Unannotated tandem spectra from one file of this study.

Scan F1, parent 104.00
(54.0000, 999),
(50.0000, 500),
(51.0000, 250)
